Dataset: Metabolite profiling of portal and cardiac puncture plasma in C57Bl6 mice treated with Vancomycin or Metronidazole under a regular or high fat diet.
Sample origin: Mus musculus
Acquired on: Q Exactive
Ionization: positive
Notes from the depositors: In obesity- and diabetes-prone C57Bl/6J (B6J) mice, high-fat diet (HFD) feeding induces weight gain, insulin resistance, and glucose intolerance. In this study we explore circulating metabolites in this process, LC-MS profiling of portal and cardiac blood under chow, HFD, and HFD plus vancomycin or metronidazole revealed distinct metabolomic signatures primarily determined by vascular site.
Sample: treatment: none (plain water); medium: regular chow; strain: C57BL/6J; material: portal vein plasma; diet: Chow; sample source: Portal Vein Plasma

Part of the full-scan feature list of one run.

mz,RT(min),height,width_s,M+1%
128.070,6.98,2.3e5,1,-
147.043,6.98,1.9e5,2,-
126.054,6.98,1.8e5,35,-
288.153,6.98,1.2e6,4,18
608.381,6.98,8.3e5,4,38
260.158,6.98,2.8e5,4,-
150.127,6.99,1.8e6,4,11
234.156,6.99,1.3e6,5,-
355.217,6.99,5.4e5,2,-
154.122,6.99,4.5e5,3,-
209.104,6.99,3.4e5,3,-
362.017,6.99,2.7e5,2,-
697.355,6.99,7.2e5,3,27
613.335,6.99,5.1e5,3,21
198.184,7.00,4.4e5,37,-
167.153,7.00,3.7e5,37,-
692.400,7.00,9.6e5,4,36
355.719,7.00,2.3e5,2,-
187.021,7.00,2.1e5,9,-
185.164,7.01,7.4e5,3,-
140.999,7.02,3.2e5,8,-
87.055,7.02,2.3e5,5,-
103.130,7.02,2.0e5,26,-
229.201,7.02,1.8e5,7,-
217.103,7.02,4.0e5,10,-
184.063,7.02,3.5e5,3,-
100.111,7.02,2.0e5,23,-
139.122,7.03,2.9e5,12,15
109.075,7.03,2.1e5,3,-
261.100,7.03,1.8e5,3,-
226.950,7.04,5.4e5,6,-
171.184,7.04,4.8e5,36,-
173.077,7.04,4.7e5,4,7
143.153,7.04,4.5e5,35,-
132.112,7.04,2.1e5,2,-
146.164,7.04,2.0e5,3,-
116.081,7.04,8.7e5,2,-
102.127,7.05,2.8e6,15,-
90.976,7.05,5.1e5,23,-
90.091,7.05,3.7e5,4,-
